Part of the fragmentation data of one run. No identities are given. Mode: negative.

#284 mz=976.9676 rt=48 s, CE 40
96.9583 / 90.62; 107.9725 / 44.95; 265.1488 / 100.00; 408.6564 / 47.39; 668.9344 / 54.20

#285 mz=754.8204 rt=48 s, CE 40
112.1053 / 35.57; 150.1370 / 31.10; 218.8809 / 35.67; 277.7361 / 28.61; 316.9084 / 100.00; 390.8246 / 31.10

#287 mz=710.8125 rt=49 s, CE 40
67.9215 / 85.06; 112.9082 / 75.20; 114.0282 / 75.10; 207.1378 / 78.12; 306.3790 / 82.47; 555.3046 / 87.65; 580.0943 / 100.00

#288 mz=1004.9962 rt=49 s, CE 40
148.1822 / 41.63; 230.9798 / 39.26; 263.0016 / 51.66; 269.1933 / 43.07; 420.8640 / 38.35; 429.2735 / 45.83; 436.9147 / 44.43; 443.0474 / 100.00

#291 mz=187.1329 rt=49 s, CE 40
57.0330 / 7.70; 59.0124 / 4.38; 60.9220 / 3.67; 82.0991 / 3.32; 88.0240 / 4.14; 95.9509 / 11.87; 97.0644 / 7.92; 115.0190 / 4.49; 116.9944 / 10.29; 123.0803 / 4.37; 125.0960 / 100.00; 141.1273 / 47.92; 142.8973 / 32.30; 143.8978 / 20.19; 158.8923 / 33.54; 159.8933 / 25.12; 166.9920 / 7.26; 187.1330 / 39.92

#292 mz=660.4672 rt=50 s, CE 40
183.0114 / 32.01; 311.1688 / 100.00

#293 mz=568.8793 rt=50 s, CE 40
65.9889 / 67.19; 131.0512 / 57.23; 158.1293 / 55.91; 173.8336 / 54.44; 202.8271 / 57.86; 476.3373 / 62.01; 543.0148 / 100.00

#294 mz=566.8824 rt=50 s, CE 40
52.9158 / 53.76; 55.9122 / 40.82; 70.8430 / 48.24; 80.9733 / 50.10; 94.2180 / 51.56; 96.5117 / 100.00; 108.8409 / 49.02

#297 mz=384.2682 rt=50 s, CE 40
52.4909 / 55.86; 55.0613 / 50.49; 70.1224 / 51.07; 84.7746 / 50.68; 87.3430 / 55.37; 96.5033 / 100.00; 99.4898 / 49.85; 211.0470 / 69.48

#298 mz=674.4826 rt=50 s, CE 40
183.0113 / 5.60; 197.0271 / 18.55; 198.0348 / 3.24; 230.0251 / 2.88; 325.1847 / 100.00

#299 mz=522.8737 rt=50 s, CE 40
51.5314 / 33.91; 60.2125 / 39.11; 81.1506 / 39.97; 96.5038 / 100.00; 116.8192 / 39.40; 371.7527 / 37.87; 428.6523 / 43.85

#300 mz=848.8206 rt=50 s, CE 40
80.9729 / 4.39; 134.9843 / 7.80; 170.9608 / 43.85; 172.0914 / 5.34; 242.7852 / 4.38; 244.9557 / 4.51; 280.9317 / 44.17; 282.9286 / 13.21; 316.9076 / 100.00; 318.9053 / 57.23; 325.1849 / 11.05; 326.9370 / 7.34; 406.3302 / 3.88; 546.8983 / 4.30

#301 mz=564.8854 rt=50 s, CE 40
59.5502 / 49.05; 76.4573 / 48.05; 96.5027 / 100.00; 121.8634 / 48.83; 145.6314 / 53.52; 159.4870 / 48.32; 215.1644 / 60.30; 248.2779 / 60.11; 358.5606 / 57.37

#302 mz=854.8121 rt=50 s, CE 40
62.0096 / 8.51; 103.9586 / 9.06; 134.9840 / 16.98; 170.9612 / 35.89; 172.9575 / 19.53; 197.9970 / 10.40; 222.1942 / 11.73; 280.9312 / 15.26; 282.9280 / 33.81; 284.9232 / 15.59; 316.9094 / 17.57; 318.9039 / 100.00; 320.9020 / 87.60; 322.9003 / 26.81; 673.0350 / 10.67

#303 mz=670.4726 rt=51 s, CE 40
71.0124 / 4.18; 80.9636 / 100.00; 134.9747 / 2.08; 245.7577 / 2.16; 321.1745 / 57.62; 321.2127 / 3.77

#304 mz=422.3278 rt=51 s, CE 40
80.9637 / 100.00; 81.9632 / 3.18

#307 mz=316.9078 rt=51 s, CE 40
112.0227 / 60.50; 140.9951 / 100.00; 217.0721 / 85.11; 235.7440 / 61.87; 236.8934 / 76.27; 276.9869 / 79.35

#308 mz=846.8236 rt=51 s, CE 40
75.0620 / 15.01; 80.9852 / 15.26; 149.8895 / 16.15; 170.9611 / 33.79; 280.9312 / 44.12; 307.2720 / 17.16; 316.9093 / 100.00; 589.6935 / 20.52; 798.1866 / 18.77

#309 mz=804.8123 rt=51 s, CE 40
68.8851 / 28.32; 69.0105 / 44.48; 69.0141 / 85.16; 134.9842 / 47.19; 201.9745 / 26.68; 208.2388 / 30.74; 218.2725 / 26.76; 280.9316 / 100.00; 282.9280 / 93.99; 316.9079 / 54.35; 318.9057 / 97.90; 320.9014 / 31.47; 520.9804 / 28.22; 522.3336 / 27.81; 788.9048 / 30.66

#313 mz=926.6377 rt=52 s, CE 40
183.0113 / 21.09; 184.0192 / 3.77; 216.0095 / 2.19; 311.1688 / 100.00

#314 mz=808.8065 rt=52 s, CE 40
134.9834 / 47.68; 148.9675 / 28.30; 156.9760 / 32.06; 282.9298 / 100.00; 318.9053 / 46.31; 320.9023 / 41.02; 328.8899 / 30.35; 349.9424 / 31.54; 543.2786 / 35.28; 562.0377 / 36.30; 657.2078 / 34.79; 786.3439 / 32.91

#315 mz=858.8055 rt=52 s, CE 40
60.9468 / 89.01; 85.9994 / 98.39; 123.8402 / 97.36; 213.0611 / 90.72; 350.7192 / 100.00

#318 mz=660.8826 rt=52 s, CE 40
79.9559 / 2.24; 183.0113 / 27.49; 184.0189 / 5.18; 311.1690 / 100.00; 312.1721 / 10.03

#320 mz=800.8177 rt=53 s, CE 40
58.5764 / 66.89; 64.8312 / 69.82; 84.7870 / 72.27; 89.3381 / 79.44; 92.1921 / 90.04; 99.3524 / 71.44; 115.7675 / 72.90; 297.6498 / 81.69; 316.9072 / 100.00; 325.7383 / 85.84; 697.1637 / 89.36

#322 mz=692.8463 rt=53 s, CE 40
170.9610 / 45.14; 315.1962 / 66.31; 325.1861 / 100.00; 618.0439 / 31.57

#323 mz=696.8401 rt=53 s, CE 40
51.3396 / 91.75; 53.3684 / 76.81; 54.6159 / 79.39; 63.4878 / 75.68; 87.3018 / 99.46; 137.9391 / 86.33; 444.4350 / 100.00

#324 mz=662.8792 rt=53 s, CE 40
60.7860 / 42.48; 62.3026 / 46.17; 96.5036 / 71.19; 100.7026 / 35.16; 101.7653 / 40.87; 109.4919 / 44.58; 151.4460 / 44.02; 161.5937 / 43.36; 241.2093 / 42.24; 282.9267 / 43.55; 296.6389 / 44.46; 312.1732 / 100.00

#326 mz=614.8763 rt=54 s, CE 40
56.9764 / 74.95; 148.9191 / 86.23; 298.2685 / 91.70; 598.3477 / 100.00

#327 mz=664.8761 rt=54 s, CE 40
64.0078 / 39.94; 83.0463 / 40.26; 96.9587 / 87.55; 325.1864 / 100.00

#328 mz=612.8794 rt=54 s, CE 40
59.0123 / 7.61; 78.9575 / 27.47; 97.9911 / 5.73; 114.0772 / 6.34; 115.8677 / 5.37; 146.9776 / 7.20; 163.0227 / 5.83; 242.0795 / 13.73; 270.1295 / 5.77; 283.2428 / 29.98; 284.2463 / 15.58; 327.2339 / 100.00; 328.2369 / 63.67; 468.4206 / 6.95; 490.9142 / 6.79; 519.9745 / 6.98; 552.3092 / 21.13; 553.3193 / 26.76

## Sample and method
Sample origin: Mus musculus
Acquired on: Thermo Q Exactive Plus Orbitrap
Material: heart
Time: 8 weeks post-surgery
Method: negative ion mode, reversed phase C18
Genotype: Fgf21 floxed control (wild type)
Treatment: sham surgery (control)
Data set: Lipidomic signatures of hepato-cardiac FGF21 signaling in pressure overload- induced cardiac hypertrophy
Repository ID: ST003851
